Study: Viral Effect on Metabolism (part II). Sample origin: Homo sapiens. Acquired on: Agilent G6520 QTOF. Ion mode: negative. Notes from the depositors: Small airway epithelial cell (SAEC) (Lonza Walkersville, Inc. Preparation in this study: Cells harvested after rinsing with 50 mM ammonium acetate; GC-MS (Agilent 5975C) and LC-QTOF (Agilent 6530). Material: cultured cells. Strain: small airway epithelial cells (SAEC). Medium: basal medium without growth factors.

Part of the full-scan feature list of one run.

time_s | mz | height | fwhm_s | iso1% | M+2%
1907 | 185.154 | 1.1e3 | 77 | - | -
1907 | 473.285 | 1.0e3 | 55 | - | -
1910 | 192.070 | 1.0e3 | 28 | - | -
1912 | 307.014 | 1.7e3 | 9 | - | -
1914 | 365.260 | 1.2e3 | 12 | - | -
1914 | 263.099 | 1.0e3 | 13 | - | -
1916 | 210.924 | 1.6e3 | 19 | - | -
1916 | 156.948 | 1.2e3 | 33 | - | -
1918 | 344.989 | 1.2e3 | 6 | - | -
1918 | 196.992 | 9.9e2 | 9 | - | -
1921 | 330.987 | 2.2e3 | 9 | - | -
1921 | 196.997 | 1.1e3 | 19 | - | -
1922 | 194.987 | 1.2e3 | 43 | - | -
1924 | 365.256 | 1.0e3 | 12 | - | -
1925 | 344.988 | 1.3e3 | 11 | - | -
1927 | 234.051 | 1.1e3 | 14 | - | -
1928 | 269.246 | 1.0e3 | 67 | - | -
1929 | 211.066 | 1.5e3 | 7 | - | -
1929 | 156.954 | 1.2e3 | 8 | - | -
1930 | 194.938 | 1.6e3 | 15 | - | -
1931 | 262.075 | 1.2e3 | 15 | - | -
1931 | 195.035 | 1.0e3 | 5 | - | -
1933 | 288.909 | 1.1e3 | 52 | - | -
1934 | 210.926 | 1.6e3 | 36 | - | -
1935 | 230.993 | 2.5e3 | 15 | - | -
1936 | 194.932 | 1.4e3 | 9 | - | -
1936 | 183.009 | 1.0e3 | 8 | - | -
1937 | 237.091 | 1.2e3 | 140 | - | -
1937 | 276.049 | 1.1e3 | 44 | - | -
1937 | 286.044 | 1.1e3 | 12 | - | -
1938 | 269.250 | 1.0e3 | 10 | - | -
1939 | 271.021 | 1.4e3 | 15 | - | -
1940 | 248.051 | 1.5e3 | 15 | - | -
1940 | 134.974 | 1.0e3 | 34 | - | -
1943 | 291.102 | 1.4e3 | 46 | - | -
1943 | 263.102 | 1.1e3 | 8 | - | -
1944 | 263.042 | 2.4e3 | 61 | - | -
1944 | 414.250 | 1.1e3 | 11 | - | -
1946 | 225.080 | 1.9e3 | 85 | - | -
1946 | 220.065 | 1.4e3 | 41 | - | -
